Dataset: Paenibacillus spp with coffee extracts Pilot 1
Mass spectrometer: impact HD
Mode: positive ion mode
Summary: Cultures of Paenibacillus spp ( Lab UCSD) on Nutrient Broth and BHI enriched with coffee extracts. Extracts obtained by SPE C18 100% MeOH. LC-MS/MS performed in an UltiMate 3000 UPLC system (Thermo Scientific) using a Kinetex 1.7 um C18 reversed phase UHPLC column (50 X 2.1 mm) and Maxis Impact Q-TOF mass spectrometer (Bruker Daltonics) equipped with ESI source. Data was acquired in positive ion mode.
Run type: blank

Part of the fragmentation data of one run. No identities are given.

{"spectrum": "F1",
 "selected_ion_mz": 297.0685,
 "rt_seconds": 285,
 "mz": [283.0165,266.9828,281.0356,225.0231,265.0032,267.9854,284.0146,248.9710,98.9422,285.0118,116.9540,73.0067,266.0020,226.0235,268.9810,282.0353,207.0143,227.0167,110.0374,209.0065,249.9687,223.0075,228.9815,250.9673,292.9680,228.0082,105.0360,286.0054],
 "intensity": [100,86,40,39,37,22,21,15,9,9,9,9,9,8,7,7,7,7,7,6,6,6,6,5,4,3,3,3]}

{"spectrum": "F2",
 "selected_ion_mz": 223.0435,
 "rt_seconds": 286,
 "mz": [208.9904,190.9776,207.0105,209.9904,214.9658,169.0089,192.9753,196.9535,210.9878,191.9781,73.0068,170.9887,189.0021,136.9768,170.0080,152.9781,164.9594,132.9869,98.9400,91.0194,134.9684,178.9399,151.9975],
 "intensity": [100,86,56,18,10,9,9,9,7,7,6,5,5,5,5,5,4,4,4,4,4,4,4]}

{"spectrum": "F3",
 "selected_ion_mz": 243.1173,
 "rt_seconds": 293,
 "mz": [98.9407,116.9535,134.9666,154.0472,120.0498,98.0258,103.0219,124.0553,152.9783,176.9807,84.0417],
 "intensity": [100,45,20,9,8,8,5,4,4,3,2]}

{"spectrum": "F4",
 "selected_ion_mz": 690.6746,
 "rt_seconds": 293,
 "mz": [428.2058,331.1485,429.2104,673.3428,269.0937,212.1204,195.0907,323.1584,226.1004,234.0906,485.2292,229.1319,120.0498,295.1626,682.3463,526.2725,674.3412,682.8530,380.6672,485.7350,296.1476,278.1314,395.2239,363.1685,183.1271,687.3971,244.1084,632.8149],
 "intensity": [100,30,21,20,17,17,15,14,13,12,11,11,10,10,10,10,9,9,9,8,8,8,8,8,7,7,7,7]}

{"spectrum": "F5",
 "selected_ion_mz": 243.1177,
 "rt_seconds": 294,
 "mz": [98.9407,116.9538,134.9669,120.0490,154.0459,152.9798,124.0562,98.0258,110.0386,70.0272,118.9567,217.1108,139.9714,154.9808],
 "intensity": [100,36,25,12,11,7,6,5,5,3,3,3,3,3]}

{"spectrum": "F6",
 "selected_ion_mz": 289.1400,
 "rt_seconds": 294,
 "mz": [110.0381,178.1098,223.1353,116.0386,70.0246,111.0391,251.1316,249.1709,179.1121,129.0692,234.1075],
 "intensity": [100,31,16,14,12,11,8,7,6,6,6]}

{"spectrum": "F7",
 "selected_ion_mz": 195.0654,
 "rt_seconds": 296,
 "mz": [138.0373,110.0387,195.0650,123.0122,83.0234,139.0396,109.0067,154.0445,132.9285,98.0260,150.9406,70.0248,111.0415,141.1115,108.0214,82.0136,97.0054,155.0525],
 "intensity": [100,29,24,18,9,4,4,4,3,3,2,2,2,1,1,1,1,1]}

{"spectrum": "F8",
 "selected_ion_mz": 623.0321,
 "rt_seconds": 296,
 "mz": [540.0031,623.0311,477.9846,558.0151,393.9620,475.9886,455.9818,413.9686,415.9646,331.9421,351.9492,541.0047,289.9286,457.9785,287.9331,395.9590,373.9544,329.9474,353.9449,291.9247,269.9208,290.9145,333.9409,311.9348,125.9613,204.9523,352.9351,274.9166],
 "intensity": [100,71,39,33,25,24,21,17,15,13,11,10,8,7,5,5,5,5,5,5,5,4,4,4,4,4,4,4]}

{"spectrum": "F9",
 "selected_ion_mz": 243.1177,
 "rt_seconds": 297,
 "mz": [98.9414,116.9544,120.0490,134.9682,98.0253,154.0474,152.9799,110.0363,172.0902],
 "intensity": [100,43,15,14,11,11,8,5,4]}

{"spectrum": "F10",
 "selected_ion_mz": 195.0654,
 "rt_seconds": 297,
 "mz": [138.0374,110.0383,195.0654,123.0117,83.0226,139.0400,109.0064,98.0257,154.0467,69.0051,72.0427,124.0814,70.0255,132.9291,111.0219,150.9409,169.1080,97.0059,108.0241,140.0417],
 "intensity": [100,29,20,16,7,6,4,3,3,3,2,2,2,2,2,1,1,1,1,1]}

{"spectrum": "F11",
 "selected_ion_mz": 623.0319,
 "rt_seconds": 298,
 "mz": [540.0032,623.0308,477.9843,558.0134,393.9622,475.9896,455.9820,413.9694,331.9424,415.9649,351.9497,541.0076,289.9297,457.9785,353.9466,269.9203,291.9257,373.9563,311.9337,287.9330,478.9833,290.9132,333.9398,329.9458,395.9583,352.9356,125.9617,247.9157],
 "intensity": [100,72,38,32,25,24,21,16,15,12,11,8,8,7,5,5,5,5,5,5,5,4,4,4,4,4,4,4]}

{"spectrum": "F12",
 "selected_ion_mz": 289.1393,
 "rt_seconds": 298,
 "mz": [110.0385,178.1089,223.1346,116.0390,70.0254,95.0249,98.9412,251.1321,93.0092,138.0357,86.0604,172.9159],
 "intensity": [100,40,21,12,12,11,11,9,8,7,6,5]}
